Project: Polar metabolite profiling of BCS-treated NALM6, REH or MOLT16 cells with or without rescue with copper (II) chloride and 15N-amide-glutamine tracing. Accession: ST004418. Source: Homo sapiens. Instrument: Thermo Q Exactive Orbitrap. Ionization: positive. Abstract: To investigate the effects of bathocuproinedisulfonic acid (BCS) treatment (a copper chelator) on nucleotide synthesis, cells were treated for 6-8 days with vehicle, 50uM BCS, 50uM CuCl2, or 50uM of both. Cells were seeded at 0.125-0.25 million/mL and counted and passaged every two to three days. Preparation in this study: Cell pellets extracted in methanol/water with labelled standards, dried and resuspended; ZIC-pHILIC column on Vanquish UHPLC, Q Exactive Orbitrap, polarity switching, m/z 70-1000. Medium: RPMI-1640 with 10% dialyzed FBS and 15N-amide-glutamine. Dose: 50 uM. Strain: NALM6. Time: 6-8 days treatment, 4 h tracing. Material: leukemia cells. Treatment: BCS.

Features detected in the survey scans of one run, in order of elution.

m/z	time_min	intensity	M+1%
177.051	8.37	8.5e4	-
347.016	8.37	8.3e4	-
232.092	8.37	7.4e4	-
200.017	8.37	6.9e4	-
356.097	8.37	6.4e4	-
190.071	8.40	4.4e5	-
293.097	8.40	4.2e5	-
208.081	8.40	3.3e5	-
332.074	8.40	2.7e5	-
234.060	8.40	1.7e5	-
302.051	8.40	1.7e5	-
399.086	8.40	1.4e5	-
249.060	8.40	1.3e5	-
319.021	8.40	1.3e5	-
315.079	8.40	1.1e5	-
251.095	8.40	8.7e4	-
174.087	8.40	8.3e4	-
231.060	8.40	7.9e4	-
263.024	8.40	7.4e4	-
259.091	8.40	6.7e4	-
75.100	8.40	6.2e4	-
305.096	8.42	1.8e5	-
688.108	8.42	1.2e5	-
194.085	8.42	1.1e5	-
231.050	8.42	1.0e5	-
247.139	8.42	9.8e4	-
320.096	8.42	9.6e4	-
353.024	8.42	7.7e4	-
219.057	8.42	6.0e4	-
234.097	8.45	2.0e5	-
322.104	8.45	1.6e5	-
216.086	8.45	1.6e5	-
277.102	8.45	1.5e5	-
178.123	8.45	8.0e4	-
302.085	8.45	6.6e4	-
172.116	8.45	5.5e4	-
236.014	8.47	2.5e5	-
357.080	8.47	1.7e5	-
407.020	8.47	8.9e4	-
277.128	8.47	8.7e4	-
262.999	8.47	8.4e4	-
319.112	8.47	6.8e4	-
265.055	8.47	6.5e4	-
140.034	8.50	1.9e5	-
160.024	8.50	1.7e5	-
192.043	8.50	1.6e5	-
359.057	8.50	1.1e5	-
223.092	8.50	1.0e5	-
392.118	8.50	7.8e4	-
172.024	8.50	5.7e4	-
261.071	8.52	2.7e5	-
175.108	8.52	2.3e5	-
147.040	8.52	2.0e5	-
397.072	8.52	2.0e5	-
204.050	8.52	1.8e5	-
270.060	8.52	1.1e5	-
563.109	8.52	1.0e5	-
349.074	8.52	9.8e4	-
344.057	8.52	7.8e4	-
312.036	8.52	7.6e4	-
230.006	8.52	7.4e4	-
358.053	8.52	7.4e4	-
284.097	8.52	7.0e4	-
214.032	8.55	6.5e5	-
288.070	8.55	4.2e5	-
304.065	8.55	4.0e5	-
291.050	8.55	4.0e5	-
337.030	8.55	2.9e5	-
142.050	8.55	2.7e5	-
319.075	8.55	2.6e5	-
313.032	8.55	2.6e5	-
308.077	8.55	2.6e5	-
195.061	8.55	2.3e5	-
336.072	8.55	2.3e5	-
234.076	8.55	1.9e5	-
386.048	8.55	1.6e5	-
372.138	8.55	1.6e5	-
321.091	8.55	1.1e5	-
290.054	8.55	9.7e4	-
229.042	8.55	9.3e4	-
248.016	8.55	9.0e4	-
346.122	8.55	8.8e4	-
274.053	8.55	8.2e4	-
359.071	8.55	7.8e4	-
273.070	8.55	7.2e4	-
152.034	8.55	6.5e4	-
341.027	8.57	2.5e5	-
319.045	8.57	2.5e5	-
368.037	8.57	1.4e5	-
196.074	8.57	1.2e5	-
419.004	8.57	1.1e5	-
335.076	8.57	9.7e4	-
244.042	8.57	9.1e4	-
182.045	8.57	8.0e4	-
291.081	8.57	7.3e4	-
464.082	8.60	6.0e5	-
263.086	8.60	4.8e5	-
468.042	8.60	1.6e5	-
363.083	8.60	1.1e5	-
352.066	8.60	9.6e4	-
233.026	8.60	8.3e4	-
201.040	8.60	8.0e4	-
238.092	8.62	6.4e5	-
158.154	8.62	5.6e5	-
150.076	8.62	5.4e5	-
201.087	8.62	5.0e5	-
364.066	8.62	4.3e5	-
369.021	8.62	3.8e5	-
318.080	8.62	3.7e5	-
246.060	8.62	3.7e5	-
346.056	8.62	3.1e5	-
264.070	8.62	2.6e5	-
129.018	8.62	2.5e5	-
291.067	8.62	2.5e5	-
244.081	8.62	2.4e5	-
231.097	8.62	2.3e5	-
347.040	8.62	2.3e5	-
189.051	8.62	2.2e5	-
401.067	8.62	2.0e5	-
345.041	8.62	2.0e5	-
218.066	8.62	1.9e5	-
463.087	8.62	1.9e5	-
352.102	8.62	1.9e5	-
314.083	8.62	1.9e5	-
176.055	8.62	1.9e5	-
357.058	8.62	1.7e5	-
414.048	8.62	1.7e5	-
301.051	8.62	1.6e5	-
207.061	8.62	1.6e5	-
354.101	8.62	1.5e5	-
251.051	8.62	1.4e5	-
256.263	8.62	1.3e5	-
357.072	8.62	1.3e5	-
301.035	8.62	1.3e5	-
158.165	8.62	1.3e5	-
337.075	8.62	1.2e5	-
387.032	8.62	1.1e5	-
271.041	8.62	1.1e5	-
379.085	8.62	1.1e5	-
401.212	8.62	1.1e5	-
113.023	8.62	1.1e5	-
186.040	8.62	1.0e5	-
180.050	8.62	1.0e5	-
338.340	8.62	1.0e5	-
185.045	8.62	9.1e4	-
183.077	8.62	9.1e4	-
239.066	8.62	8.7e4	-
268.042	8.62	7.8e4	-
377.068	8.62	7.3e4	-
100.039	8.62	7.1e4	-
215.036	8.62	7.0e4	-
245.193	8.62	6.6e4	-
206.066	8.64	5.5e5	-
146.045	8.64	5.2e5	-
343.159	8.64	4.5e5	-
274.091	8.64	4.4e5	-
342.042	8.64	4.3e5	-
179.041	8.64	4.0e5	-
184.024	8.64	3.7e5	-
347.057	8.64	3.5e5	-
266.086	8.64	3.0e5	-
175.071	8.64	2.7e5	-
206.102	8.64	2.7e5	-
157.013	8.64	2.6e5	-
144.029	8.64	2.4e5	-
283.048	8.64	2.3e5	-
118.050	8.64	1.9e5	-
315.067	8.64	1.8e5	-
143.056	8.64	1.5e5	-
332.145	8.64	1.5e5	-
191.103	8.64	1.5e5	-
375.090	8.64	1.4e5	-
158.045	8.64	1.3e5	-
200.056	8.64	1.2e5	-
79.007	8.64	1.2e5	-
79.450	8.64	1.1e5	-
361.075	8.64	1.1e5	-
382.077	8.64	1.1e5	-
324.091	8.64	9.9e4	-
73.076	8.64	9.6e4	-
286.053	8.64	9.6e4	-
143.034	8.64	9.2e4	-
352.085	8.64	9.0e4	-
378.101	8.64	9.0e4	-
279.070	8.64	8.5e4	-
177.044	8.67	4.4e5	-
133.074	8.67	4.4e5	-
391.052	8.67	3.3e5	-
393.049	8.67	2.9e5	-
287.042	8.67	2.3e5	-
181.038	8.67	1.6e5	-
139.003	8.67	1.6e5	-
554.053	8.67	1.4e5	-
79.229	8.67	1.3e5	-
327.128	8.67	1.2e5	-
396.111	8.67	1.2e5	-
197.045	8.67	9.9e4	-
111.008	8.67	9.8e4	-
139.039	8.67	6.8e4	-
332.094	8.69	4.6e5	-
